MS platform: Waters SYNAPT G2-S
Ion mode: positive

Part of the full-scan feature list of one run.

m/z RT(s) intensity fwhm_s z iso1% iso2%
305.245 745 3.2e2 7 - - -
663.478 745 2.9e2 11 - - -
295.086 745 3.9e2 19 - - -
556.456 745 3.1e2 10 - - -
237.217 745 2.8e2 21 - - -
616.471 745 6.0e2 7 - - -
855.621 745 5.0e2 7 - - -
405.267 745 4.8e2 12 - - -
593.450 745 4.5e2 2 - - -
353.268 745 4.1e2 4 - - -
596.485 745 3.7e2 10 - - -
455.319 745 3.7e2 14 - - -
236.165 745 3.2e2 10 - - -
577.217 745 3.2e2 34 - - -
279.229 745 3.1e2 14 - - -
270.274 745 3.0e2 7 - - -
528.403 745 2.8e2 6 - - -
787.484 745 2.8e2 5 - - -
550.640 745 2.5e2 9 - - -
369.127 746 5.9e2 5 1 31 -
575.391 746 5.8e2 5 - - -
237.181 746 5.2e2 5 - - -
352.340 746 4.0e2 18 - - -
387.314 746 3.7e2 38 - - -
812.594 746 3.5e2 4 - - -
170.089 746 2.7e2 9 - - -
840.322 746 2.4e2 12 - - -
228.201 746 5.9e2 4 - - -
457.295 746 5.8e2 4 - - -
429.245 746 3.5e2 5 - - -
135.109 746 3.4e2 27 - - -
831.516 746 3.0e2 7 - - -
350.251 746 3.0e2 6 - - -
429.342 746 2.9e2 20 - - -
444.339 747 4.8e2 16 - - -
401.329 747 4.0e2 7 - - -
550.440 748 5.0e2 8 1 54 -
405.263 748 4.1e2 15 - - -
561.242 748 2.8e2 12 - - -
431.342 748 5.8e2 18 1 42 -
441.299 748 5.8e2 7 - - -
635.398 748 3.9e2 4 - - -
543.290 748 3.7e2 4 - - -
281.245 748 3.6e2 7 - - -
365.203 748 3.4e2 7 - - -
684.581 748 3.4e2 11 - - -
397.272 748 3.2e2 7 - - -
705.500 748 3.2e2 2 - - -
193.154 748 3.0e2 4 - - -
683.444 748 3.0e2 3 - - -
247.237 748 2.7e2 19 - - -
250.173 748 2.6e2 6 - - -
705.528 748 2.4e2 2 - - -
438.345 749 5.9e2 6 - - -
421.317 749 5.3e2 3 - - -
635.468 749 4.0e2 3 - - -
214.249 749 3.7e2 7 - - -
427.283 749 5.9e2 6 - - -
459.275 749 5.6e2 3 - - -
571.941 749 5.2e2 15 - - -
972.760 749 4.3e2 9 - - -
557.424 749 4.0e2 12 - - -
743.455 749 3.4e2 5 - - -
385.348 749 3.2e2 14 - - -
140.075 749 3.2e2 18 - - -
383.279 749 2.7e2 14 - - -
137.034 749 2.6e2 7 - - -
465.269 749 2.4e2 13 - - -
326.215 749 2.4e2 8 - - -
661.430 750 4.4e2 6 2 71 -
399.274 750 5.4e2 6 - - -
417.324 750 5.2e2 5 - - -
427.288 750 5.0e2 4 - - -
265.250 750 4.8e2 13 - - -
679.492 750 4.2e2 5 - - -
173.126 750 3.9e2 9 - - -
354.285 750 3.2e2 15 - - -
824.345 750 3.0e2 12 - - -
550.638 750 2.9e2 3 - - -
109.093 750 2.9e2 10 - - -
371.223 750 2.5e2 3 - - -
542.437 750 4.2e2 7 - - -
192.153 750 3.7e2 19 - - -
557.416 750 3.6e2 6 - - -
402.361 750 3.2e2 10 - - -
113.052 750 2.7e2 9 - - -
467.378 750 2.7e2 8 - - -
133.094 750 2.5e2 3 - - -
263.235 750 2.5e2 10 - - -
105.025 750 2.4e2 17 - - -
702.517 751 6.1e2 6 - - -
470.390 751 5.7e2 11 - - -
324.324 751 3.4e2 4 - - -
357.239 751 3.3e2 19 - - -
403.304 751 3.3e2 4 - - -
551.443 751 3.2e2 12 - - -
498.407 751 3.1e2 7 - - -
475.303 751 2.9e2 6 - - -
415.259 751 2.7e2 8 - - -
371.185 751 2.6e2 4 - - -
